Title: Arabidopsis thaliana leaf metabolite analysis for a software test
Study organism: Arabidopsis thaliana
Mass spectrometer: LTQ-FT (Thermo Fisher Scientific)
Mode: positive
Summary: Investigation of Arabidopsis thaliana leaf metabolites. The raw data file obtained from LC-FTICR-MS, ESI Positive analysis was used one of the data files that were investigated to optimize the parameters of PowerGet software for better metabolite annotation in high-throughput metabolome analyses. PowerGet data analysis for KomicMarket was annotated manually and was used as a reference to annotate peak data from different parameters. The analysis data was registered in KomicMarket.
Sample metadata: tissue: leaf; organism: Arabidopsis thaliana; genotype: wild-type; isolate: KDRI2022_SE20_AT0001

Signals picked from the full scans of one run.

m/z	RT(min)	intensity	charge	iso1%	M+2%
442.289	48.18	1.2e4	-	-	-
884.554	48.21	9.8e4	1	50	15
884.519	48.21	5.7e4	1	48	10
266.233	48.21	3.0e4	-	-	-
673.468	48.21	1.6e4	-	-	-
867.548	48.21	1.5e4	-	-	-
444.750	48.21	1.4e4	2	46	-
900.489	48.21	1.4e4	-	-	-
236.184	48.24	4.4e4	-	-	-
883.463	48.24	2.7e4	1	48	-
905.505	48.24	2.0e4	1	49	-
827.493	48.31	9.5e4	1	46	11
822.538	48.31	4.6e4	1	52	-
805.511	48.31	1.6e4	1	69	-
379.039	48.31	1.5e4	-	-	-
827.475	48.31	1.4e4	-	-	-
973.528	48.38	6.4e4	1	46	12
973.485	48.38	4.7e4	1	43	15
377.042	48.38	2.9e4	-	-	-
484.281	48.38	2.3e4	-	-	-
484.293	48.38	1.6e4	2	44	-
717.420	48.38	1.5e4	-	-	-
951.547	48.41	8.4e4	1	56	20
627.463	48.41	5.6e4	1	48	-
951.506	48.41	5.2e4	1	57	19
712.464	48.41	2.9e4	1	46	-
484.300	48.41	2.1e4	2	51	-
859.500	48.45	9.1e4	1	47	15
854.512	48.45	5.3e4	1	47	-
675.484	48.45	2.0e4	1	38	-
427.284	48.45	1.9e4	2	49	-
994.634	48.45	1.9e4	-	-	-
837.517	48.45	1.6e4	-	-	-
875.494	48.45	1.3e4	-	-	-
837.538	48.49	7.8e4	1	49	16
789.499	48.49	2.6e4	1	49	-
484.782	48.49	1.3e4	-	-	-
799.462	48.53	9.9e4	1	47	-
824.517	48.53	3.9e4	1	58	-
1010.629	48.53	2.3e4	1	63	-
829.454	48.53	2.3e4	1	42	-
379.039	48.53	2.0e4	-	-	-
777.480	48.53	1.9e4	-	-	-
794.488	48.53	1.6e4	1	38	-
759.468	48.53	1.2e4	-	-	-
1119.728	48.57	3.0e4	-	-	-
799.444	48.57	1.7e4	1	44	-
773.521	48.60	2.3e4	1	61	-
611.468	48.60	1.5e4	-	-	-
971.616	48.64	3.9e4	-	-	-
984.591	48.64	2.0e4	1	42	-
935.575	48.64	1.4e4	-	-	-
970.548	48.64	1.3e4	1	71	-
840.539	48.64	1.3e4	-	-	-
1121.642	48.64	1.2e4	1	52	-
870.539	48.68	2.1e4	1	34	-
870.559	48.71	6.5e4	1	48	-
875.514	48.71	5.1e4	1	56	-
824.553	48.71	3.0e4	1	49	-
378.025	48.71	1.2e4	-	-	-
853.509	48.74	5.6e4	-	-	-
829.508	48.74	4.3e4	1	39	-
848.553	48.74	3.3e4	-	-	-
469.354	48.74	1.6e4	-	-	-
853.489	48.74	1.4e4	1	44	-
865.530	48.78	7.4e4	1	46	-
792.490	48.78	5.2e4	1	39	-
865.511	48.78	2.0e4	1	47	-
775.463	48.78	1.2e4	-	-	-
970.613	48.87	6.7e4	-	-	-
235.176	48.87	3.2e4	-	-	-
975.568	48.87	2.1e4	1	57	-
623.287	48.87	1.8e4	-	-	-
810.918	48.91	3.9e4	-	-	-
376.028	48.91	1.7e4	-	-	-
271.188	48.91	1.5e4	-	-	-
1118.693	48.94	1.3e4	-	-	-
797.445	48.97	6.8e4	1	54	-
825.477	49.01	2.1e4	-	-	-
236.184	49.10	4.4e4	-	-	-
999.589	49.10	2.9e4	1	66	19
1005.578	49.10	1.6e4	1	47	-
796.521	49.14	7.3e4	1	49	11
994.633	49.14	5.7e4	1	50	17
1015.584	49.14	3.0e4	1	52	-
1000.623	49.14	2.9e4	1	48	27
540.947	49.14	1.5e4	-	-	-
897.535	49.17	9.4e4	1	53	15
1010.628	49.17	5.4e4	1	62	18
1010.602	49.17	1.7e4	1	53	-
911.551	49.20	9.5e4	1	51	-
878.549	49.20	8.4e4	1	44	-
883.504	49.20	4.8e4	1	42	-
897.478	49.20	1.3e4	-	-	-
685.429	49.20	1.3e4	1	58	-
964.622	49.20	1.3e4	-	-	-
794.506	49.23	6.0e4	1	41	-
911.529	49.23	2.6e4	1	54	25
878.529	49.23	2.5e4	1	41	-
799.444	49.26	2.7e4	1	39	-
892.580	49.26	2.5e4	1	54	-
906.596	49.26	2.5e4	1	65	-
911.493	49.26	1.4e4	1	55	-
808.513	49.26	1.3e4	-	-	-
897.514	49.28	2.4e4	1	63	22
913.557	49.28	1.5e4	-	-	-
266.233	49.34	3.6e4	-	-	-
377.042	49.38	3.0e4	-	-	-
379.039	49.38	2.2e4	-	-	-
811.419	49.38	1.6e4	-	-	-
729.456	49.38	1.4e4	-	-	-
713.460	49.38	1.3e4	1	46	-
759.409	49.38	1.3e4	-	-	-
721.453	49.41	8.1e4	1	45	-
738.464	49.41	5.9e4	1	45	9
380.033	49.41	4.2e4	-	-	-
681.434	49.41	3.1e4	1	40	-
703.443	49.41	2.1e4	-	-	-
721.439	49.41	1.8e4	1	40	-
559.400	49.41	1.6e4	-	-	-
918.581	49.41	1.3e4	-	-	-
743.419	49.44	3.9e4	1	48	-
743.453	49.44	1.5e4	1	44	-
369.241	49.44	1.3e4	-	-	-
266.233	49.50	3.3e4	-	-	-
803.493	49.50	2.2e4	1	52	-
968.531	49.50	1.6e4	1	60	-
968.596	49.54	7.7e4	1	50	20
236.184	49.54	4.4e4	-	-	-
951.570	49.54	2.5e4	1	64	24
968.572	49.54	2.5e4	1	41	-
824.553	49.54	2.2e4	-	-	-
798.538	49.54	2.0e4	-	-	-
883.504	49.61	8.1e4	1	47	12
973.552	49.61	4.6e4	1	50	-
859.519	49.61	1.5e4	-	-	-
878.529	49.64	5.5e4	1	45	14
699.469	49.64	3.0e4	1	34	-
878.494	49.64	2.3e4	1	54	-
861.522	49.64	2.2e4	-	-	-
883.484	49.64	2.0e4	1	38	-
840.554	49.67	1.4e4	-	-	-
613.400	49.77	3.2e4	1	41	-
630.426	49.80	7.1e4	1	41	9
801.477	49.80	6.2e4	1	43	13
661.264	49.80	4.7e4	1	36	13
651.367	49.80	4.6e4	1	37	-
639.282	49.80	3.9e4	1	38	-
266.233	49.80	3.5e4	-	-	-
671.464	49.80	3.0e4	-	-	-
317.697	49.80	2.4e4	-	-	-
796.504	49.80	2.2e4	1	48	-
761.484	49.80	2.1e4	-	-	-
847.585	49.80	1.9e4	1	52	-
789.516	49.80	1.2e4	1	73	-
630.408	49.83	1.7e4	1	36	-
635.416	49.83	1.5e4	-	-	-
1005.579	49.86	7.0e4	1	68	17
824.553	49.86	2.6e4	1	50	-
1000.551	49.86	2.3e4	1	54	-
1000.597	49.89	4.4e4	1	56	18
886.591	49.89	2.7e4	1	44	-
794.506	49.89	2.1e4	-	-	-
1005.553	49.89	2.0e4	1	73	25
280.264	49.89	1.6e4	-	-	-
840.539	49.92	6.9e4	1	48	13
891.546	49.92	5.2e4	1	58	18
1005.506	49.92	1.2e4	1	56	-
266.233	49.95	3.7e4	-	-	-
840.521	49.95	1.6e4	-	-	-
677.259	49.98	5.0e4	1	40	-
655.314	49.98	2.1e4	1	34	-
862.522	50.01	1.8e4	1	47	-
677.295	50.01	1.8e4	1	45	-
609.271	50.05	2.7e4	1	30	-
785.483	50.05	2.0e4	-	-	-
235.177	50.08	3.4e4	-	-	-
610.285	50.08	3.3e4	-	-	-
379.039	50.11	2.2e4	-	-	-
857.503	50.11	1.4e4	1	52	-
829.509	50.15	1.3e4	1	46	-
949.553	50.25	1.2e4	-	-	-
783.503	50.28	1.2e4	1	57	-
785.456	50.31	2.0e4	-	-	-
391.734	50.35	2.6e4	2	38	-
391.722	50.35	1.5e4	2	50	-
381.245	50.35	1.4e4	-	-	-
923.540	50.38	1.4e4	-	-	-
799.463	50.42	6.1e4	1	55	-
389.256	50.42	5.3e4	2	50	-
794.507	50.42	4.2e4	1	40	-
380.744	50.42	3.8e4	2	42	-
389.244	50.42	3.8e4	2	34	-
1369.761	50.42	3.0e4	1	111	51
389.252	50.42	2.7e4	2	48	-
599.422	50.42	2.4e4	1	49	-
389.237	50.42	1.9e4	2	52	-
389.261	50.42	1.9e4	2	53	-
799.422	50.42	1.9e4	1	39	-
583.437	50.42	1.9e4	-	-	-
380.748	50.42	1.7e4	-	-	-
380.732	50.42	1.6e4	-	-	-
380.725	50.42	1.2e4	-	-	-
783.487	50.45	5.0e4	1	44	-
799.443	50.45	4.6e4	1	56	-
581.421	50.45	3.7e4	1	30	-
236.185	50.45	3.4e4	-	-	-
745.475	50.45	1.4e4	-	-	-
391.729	50.45	1.4e4	-	-	-
786.487	50.45	1.2e4	-	-	-
745.491	50.49	4.9e4	1	39	-
944.597	50.62	1.9e4	1	55	-
829.491	50.62	1.6e4	-	-	-
803.493	50.66	4.2e4	1	60	-
681.434	50.66	3.3e4	1	33	-
830.563	50.66	1.3e4	-	-	-
846.560	50.66	1.2e4	-	-	-
798.538	50.69	3.0e4	1	44	-
835.520	50.69	1.6e4	1	44	-
820.522	50.69	1.4e4	1	51	-
825.459	50.72	3.3e4	1	50	-
825.429	50.72	2.1e4	1	43	-
266.233	50.76	3.5e4	1	14	-
380.033	50.82	5.0e4	1	19	-
796.521	50.82	3.5e4	1	41	-
235.176	50.82	3.1e4	-	-	-
801.477	50.86	1.5e4	1	69	-
824.504	50.89	1.2e4	-	-	-
824.554	50.93	9.6e4	1	48	15
829.509	50.93	6.9e4	1	40	12
236.184	50.93	4.2e4	-	-	-
824.536	50.93	2.4e4	1	51	-
376.028	50.93	1.7e4	-	-	-
789.516	50.93	1.5e4	-	-	-
780.518	51.00	7.6e4	1	20	-
1003.579	51.00	4.9e4	1	58	18
389.257	51.00	1.8e4	2	51	-
761.504	51.00	1.7e4	-	-	-
1102.702	51.00	1.5e4	-	-	-
599.432	51.03	8.4e4	1	38	7
998.623	51.03	5.5e4	1	53	22
778.532	51.03	3.5e4	1	49	-
762.472	51.03	2.2e4	1	30	-
1369.760	51.03	2.0e4	1	87	39
599.421	51.03	1.7e4	1	41	-
1003.552	51.03	1.4e4	1	71	-
963.586	51.03	1.3e4	-	-	-
998.597	51.03	1.3e4	1	69	-
793.511	51.06	2.9e4	1	39	-
810.520	51.06	2.2e4	1	47	-
815.476	51.06	1.6e4	1	46	-
815.493	51.10	7.4e4	1	54	13
377.042	51.20	4.0e4	-	-	-
637.266	51.20	1.4e4	-	-	-
235.177	51.24	3.3e4	-	-	-
376.028	51.24	2.3e4	-	-	-
667.418	51.30	1.8e4	1	48	-
378.025	51.36	2.0e4	-	-	-
964.598	51.40	1.6e4	-	-	-
381.036	51.40	1.4e4	-	-	-
964.623	51.43	5.0e4	1	61	18
810.416	51.43	4.5e4	2	85	-
377.042	51.43	4.4e4	1	16	-
953.586	51.43	4.0e4	-	-	-
975.567	51.43	3.2e4	1	44	-
970.587	51.43	2.5e4	1	43	-
969.578	51.43	2.2e4	-	-	-
376.043	51.43	1.9e4	1	18	36
929.586	51.43	1.2e4	1	58	-
970.612	51.46	6.9e4	1	62	16
970.548	51.46	1.6e4	1	56	-
756.555	51.50	2.0e4	-	-	-
778.495	51.60	5.7e4	1	51	-
780.529	51.60	4.2e4	1	54	13
783.450	51.60	3.9e4	1	41	-
745.490	51.60	2.5e4	1	47	-
583.437	51.60	1.6e4	-	-	-
852.549	51.60	1.6e4	-	-	-
853.552	51.60	1.4e4	-	-	-
761.505	51.60	1.3e4	1	36	-
761.468	51.64	3.1e4	1	51	-
954.589	51.64	2.1e4	1	32	-
791.532	51.64	2.1e4	-	-	-
540.613	51.64	2.0e4	3	84	-
761.443	51.67	1.7e4	1	26	-
376.028	51.71	2.3e4	1	21	76
799.462	51.71	1.2e4	-	-	-
714.480	51.78	3.2e4	1	42	-
697.454	51.78	1.3e4	-	-	-
381.036	51.78	1.3e4	-	-	-
824.554	51.81	9.2e4	1	56	15
829.509	51.81	5.8e4	1	42	13
719.435	51.81	1.5e4	-	-	-
739.419	51.81	1.4e4	-	-	-
188.020	51.81	1.3e4	-	-	-
757.559	51.81	1.2e4	-	-	-
236.184	51.84	4.6e4	-	-	-
824.536	51.84	2.2e4	1	52	-
807.527	51.84	1.5e4	1	43	-
829.491	51.84	1.3e4	-	-	-
376.028	51.87	2.4e4	-	-	-
378.025	51.87	1.8e4	1	28	-
793.511	51.99	7.0e4	1	39	-
631.458	51.99	4.0e4	1	45	-
599.431	51.99	3.7e4	1	34	-
407.748	51.99	1.9e4	2	44	-
405.269	51.99	1.7e4	2	49	-
613.447	51.99	1.6e4	-	-	-
815.446	52.02	6.8e4	1	43	11
607.245	52.02	2.4e4	-	-	-
236.184	52.05	3.7e4	-	-	-
815.515	52.05	3.0e4	1	47	-
831.467	52.07	1.4e4	-	-	-
1084.696	52.10	2.7e4	1	54	-
380.033	52.13	6.7e4	-	-	-
376.028	52.13	2.3e4	-	-	-
1089.651	52.15	2.8e4	1	62	20
822.538	52.21	4.1e4	1	53	-
827.493	52.21	3.7e4	1	48	-
857.504	52.21	2.1e4	1	61	-
378.025	52.21	2.0e4	-	-	-
962.606	52.24	1.6e4	1	49	-
266.233	52.35	2.8e4	-	-	-
376.028	52.35	2.5e4	-	-	-
378.040	52.35	1.9e4	-	-	-
379.039	52.38	3.4e4	-	-	-
380.029	52.38	1.4e4	-	-	-
759.467	52.38	1.4e4	-	-	-
377.042	52.41	4.8e4	-	-	-
761.484	52.44	2.4e4	1	48	-
778.511	52.47	7.2e4	1	45	12
778.495	52.47	1.2e4	1	39	-
783.467	52.50	7.9e4	1	44	9
964.623	52.50	3.6e4	1	55	-
969.578	52.50	2.5e4	1	61	-
683.450	52.53	2.2e4	1	41	-
381.036	52.53	1.3e4	-	-	-
745.451	52.59	2.0e4	1	42	-
639.282	52.59	1.5e4	-	-	-
271.188	52.62	1.3e4	-	-	-
236.184	52.66	5.1e4	-	-	-
377.042	52.66	4.1e4	1	13	-
623.287	52.66	2.5e4	1	38	-
867.437	52.69	1.5e4	1	54	-
740.495	52.72	2.3e4	1	41	-
925.567	52.72	2.2e4	-	-	-
825.477	52.72	1.4e4	1	50	-
867.457	52.76	5.5e4	1	49	12
885.467	52.76	1.3e4	-	-	-
889.419	52.79	1.6e4	1	62	-
810.519	52.79	1.4e4	1	58	-
810.537	52.83	8.6e4	1	49	14
815.475	52.83	2.0e4	1	48	-
601.420	52.83	1.2e4	-	-	-
884.464	52.86	2.7e4	-	-	-
699.446	52.86	1.4e4	-	-	-
962.607	52.86	1.2e4	-	-	-
889.440	52.89	6.6e4	1	51	8
600.419	52.89	2.1e4	1	35	-
898.788	52.89	2.0e4	1	51	-
926.570	52.93	1.2e4	1	44	-
822.538	52.96	1.4e4	1	38	-
827.493	53.00	3.5e4	1	53	-
805.508	53.04	2.0e4	-	-	-
911.422	53.04	1.9e4	1	38	-
1038.459	53.04	1.7e4	1	65	84
800.553	53.04	1.5e4	1	58	-
583.415	53.04	1.4e4	-	-	-
1038.487	53.07	5.8e4	1	60	95
708.512	53.07	1.8e4	1	46	-
1065.639	53.07	1.4e4	-	-	-
1089.652	53.11	3.8e4	1	66	27
266.233	53.11	2.3e4	-	-	-
1084.696	53.11	1.5e4	-	-	-
759.467	53.18	2.4e4	1	41	-
617.421	53.18	2.0e4	1	38	-
639.403	53.22	2.5e4	1	40	-
754.511	53.22	1.6e4	1	35	-
801.477	53.22	1.4e4	1	43	-
599.410	53.31	4.4e4	1	33	-
379.039	53.31	2.6e4	-	-	-
376.028	53.31	1.5e4	-	-	-
1123.648	53.37	8.0e4	-	-	-
236.184	53.37	4.2e4	-	-	-
658.456	53.37	2.8e4	1	37	-
331.713	53.37	2.7e4	2	22	-
679.398	53.37	2.2e4	1	37	-
641.442	53.37	2.0e4	-	-	-
699.495	53.37	1.8e4	1	46	-
332.214	53.37	1.5e4	-	-	-
1325.873	53.40	2.9e4	1	79	38
824.554	53.40	1.3e4	-	-	-
763.500	53.43	7.4e4	1	45	15
780.484	53.43	4.0e4	1	48	13
785.438	53.43	3.6e4	1	44	-
763.484	53.43	1.4e4	-	-	-
601.447	53.43	1.3e4	-	-	-
780.511	53.46	6.6e4	1	44	12
785.465	53.46	5.4e4	1	46	15
727.477	53.46	1.4e4	-	-	-
